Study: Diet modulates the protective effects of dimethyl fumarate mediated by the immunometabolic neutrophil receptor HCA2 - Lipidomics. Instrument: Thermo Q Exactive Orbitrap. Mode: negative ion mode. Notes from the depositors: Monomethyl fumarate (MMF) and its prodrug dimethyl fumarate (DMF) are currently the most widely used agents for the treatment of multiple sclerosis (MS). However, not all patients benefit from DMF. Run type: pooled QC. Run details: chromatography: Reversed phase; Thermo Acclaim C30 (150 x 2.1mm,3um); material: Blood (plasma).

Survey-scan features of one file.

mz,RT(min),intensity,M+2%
884.685,14.25,5.0e4,-
1114.623,14.25,4.7e4,-
1232.587,14.25,4.6e4,-
922.657,14.25,4.2e4,-
840.661,14.30,8.7e5,-
794.655,14.30,4.3e5,15
940.675,14.33,3.4e5,18
1225.820,14.33,1.9e5,36
889.678,14.33,1.7e5,-
1179.815,14.33,1.3e5,-
1008.663,14.33,9.0e4,-
716.527,14.33,8.4e4,-
854.676,14.33,6.9e4,-
916.713,14.33,6.2e4,-
1293.808,14.33,6.2e4,-
1494.907,14.33,4.8e4,-
876.629,14.33,4.7e4,-
934.694,14.33,4.7e4,-
864.660,14.38,1.3e5,-
934.620,14.38,1.1e5,-
841.616,14.38,6.5e4,-
944.678,14.38,6.4e4,-
1070.594,14.38,4.5e4,-
810.650,14.38,4.2e4,-
665.367,14.43,7.8e5,34
675.396,14.43,7.6e5,-
866.631,14.43,7.3e5,-
848.582,14.43,5.5e5,-
588.900,14.43,4.2e5,-
520.912,14.43,3.2e5,-
916.570,14.43,2.8e5,-
656.888,14.43,2.7e5,-
655.338,14.43,2.3e5,-
984.558,14.43,2.3e5,-
724.875,14.43,2.0e5,-
702.547,14.43,1.9e5,-
1052.545,14.43,1.8e5,-
602.915,14.43,1.7e5,-
742.579,14.43,1.6e5,-
1120.532,14.43,1.4e5,-
452.924,14.43,1.4e5,-
534.927,14.43,1.3e5,-
792.863,14.43,1.1e5,-
670.904,14.43,1.1e5,-
1188.519,14.43,1.0e5,-
734.446,14.43,1.0e5,-
311.202,14.43,1.0e5,-
378.154,14.43,9.5e4,-
738.891,14.43,9.3e4,-
311.169,14.43,8.5e4,-
578.871,14.43,8.3e4,-
646.859,14.43,8.0e4,-
339.201,14.43,7.9e4,-
316.948,14.43,7.4e4,-
384.936,14.43,7.3e4,-
1256.506,14.43,7.2e4,-
806.879,14.43,7.0e4,-
860.851,14.43,6.7e4,-
510.883,14.43,6.4e4,-
714.847,14.43,6.3e4,-
466.940,14.43,5.3e4,-
459.328,14.43,5.0e4,-
632.927,14.43,4.6e4,-
700.914,14.43,4.3e4,-
344.999,14.43,4.0e4,-
564.939,14.43,3.9e4,-
496.951,14.43,3.8e4,-
728.863,14.43,3.8e4,-
782.835,14.43,3.7e4,-
874.866,14.43,3.7e4,-
1102.547,14.43,3.6e4,-
814.644,14.48,7.3e5,-
792.616,14.48,5.9e5,12
754.578,14.48,5.7e5,-
680.622,14.48,1.9e5,-
882.630,14.48,1.3e5,-
822.566,14.48,1.2e5,-
726.629,14.48,9.8e4,-
896.638,14.48,7.7e4,-
732.594,14.48,7.3e4,-
828.578,14.48,6.7e4,-
1455.551,14.48,5.7e4,-
958.543,14.48,5.3e4,-
758.572,14.48,4.7e4,-
1523.544,14.48,4.4e4,-
766.542,14.54,9.1e5,-
911.652,14.54,8.9e5,15
984.710,14.54,8.6e5,19
783.640,14.54,5.7e5,13
979.639,14.54,4.9e5,18
768.639,14.54,4.8e5,13
796.551,14.54,3.9e5,-
836.642,14.54,3.8e5,46
914.658,14.54,3.7e5,-
1047.626,14.54,3.7e5,20
1115.613,14.54,2.7e5,17
1052.697,14.54,2.7e5,-
1550.894,14.54,2.2e5,-
1183.601,14.54,2.1e5,18
864.537,14.54,2.0e5,-
1470.907,14.54,1.8e5,-
1251.587,14.54,1.7e5,-
862.599,14.54,1.7e5,-
932.526,14.54,1.6e5,-
1000.513,14.54,1.2e5,-
656.513,14.54,1.2e5,-
1319.575,14.54,1.2e5,-
1508.923,14.54,1.1e5,-
1120.684,14.54,1.0e5,-
1387.563,14.54,8.5e4,-
1006.693,14.54,8.1e4,-
796.589,14.54,5.9e4,-
860.600,14.54,4.7e4,-
1105.581,14.54,4.6e4,-
996.576,14.54,4.1e4,-
814.599,14.59,6.5e5,-
940.570,14.59,5.1e5,20
1008.558,14.59,4.2e5,-
1076.544,14.59,3.1e5,-
784.446,14.59,2.3e5,-
1144.532,14.59,2.2e5,-
774.417,14.59,1.6e5,-
962.649,14.59,1.2e5,-
886.617,14.59,1.0e5,-
1068.501,14.59,9.4e4,-
954.606,14.59,6.8e4,-
898.656,14.59,5.5e4,-
818.630,14.64,8.9e5,-
1016.729,14.64,2.9e5,-
810.460,14.64,1.6e5,-
1030.637,14.64,7.1e4,-
824.471,14.64,6.3e4,-
394.891,14.64,5.3e4,-
429.152,14.64,3.9e4,-
894.662,14.69,6.7e5,-
1333.587,14.69,2.6e5,-
1401.574,14.69,1.6e5,-
1469.562,14.69,1.3e5,-
1197.612,14.73,6.9e5,-
983.620,14.73,3.9e5,-
1265.599,14.73,3.8e5,-
1051.609,14.73,2.8e5,-
667.515,14.73,2.7e5,-
802.563,14.73,2.5e5,-
936.631,14.73,2.4e5,-
872.639,14.73,2.3e5,-
2078.272,14.73,2.2e5,-
842.629,14.73,2.0e5,-
1078.621,14.73,2.0e5,-
1140.588,14.73,1.8e5,-
1143.640,14.73,1.6e5,-
758.609,14.73,1.3e5,-
1119.595,14.73,1.1e5,-
1279.614,14.73,9.6e4,-
857.745,14.79,8.5e5,-
2618.984,14.79,8.3e5,-
901.703,14.79,8.1e5,-
1942.297,14.79,6.8e5,65
1591.248,14.79,6.8e5,59
824.663,14.79,6.6e5,22
874.666,14.79,6.3e5,-
915.634,14.79,4.8e5,48
857.787,14.79,4.3e5,-
2686.972,14.79,3.9e5,-
1007.664,14.79,3.8e5,-
2755.958,14.79,3.7e5,-
2010.285,14.79,3.3e5,-
1017.621,14.79,3.1e5,-
942.653,14.79,3.1e5,-
704.562,14.79,3.1e5,-
987.632,14.79,2.7e5,-
798.597,14.79,2.5e5,-
1075.656,14.79,2.5e5,-
1885.275,14.79,2.3e5,-
1820.332,14.79,2.2e5,-
808.619,14.79,2.0e5,-
1755.332,14.79,1.9e5,-
1010.638,14.79,1.9e5,-
857.810,14.79,1.8e5,-
1681.320,14.79,1.8e5,-
2825.932,14.79,1.7e5,-
1730.315,14.79,1.6e5,-
1055.624,14.79,1.3e5,-
941.638,14.79,1.2e5,-
2295.571,14.85,9.5e5,-
1003.605,14.85,8.3e5,24
1204.786,14.85,7.9e5,-
960.704,14.85,6.5e5,-
1238.776,14.85,4.8e5,-
920.675,14.85,4.0e5,-
293.176,14.85,4.0e5,-
1205.289,14.85,3.6e5,-
650.609,14.85,3.5e5,-
1484.406,14.85,3.3e5,-
1071.592,14.85,2.8e5,-
696.615,14.85,2.7e5,-
1797.305,14.85,2.2e5,-
1156.672,14.85,1.6e5,-
1660.328,14.85,1.6e5,-
909.644,14.85,1.5e5,-
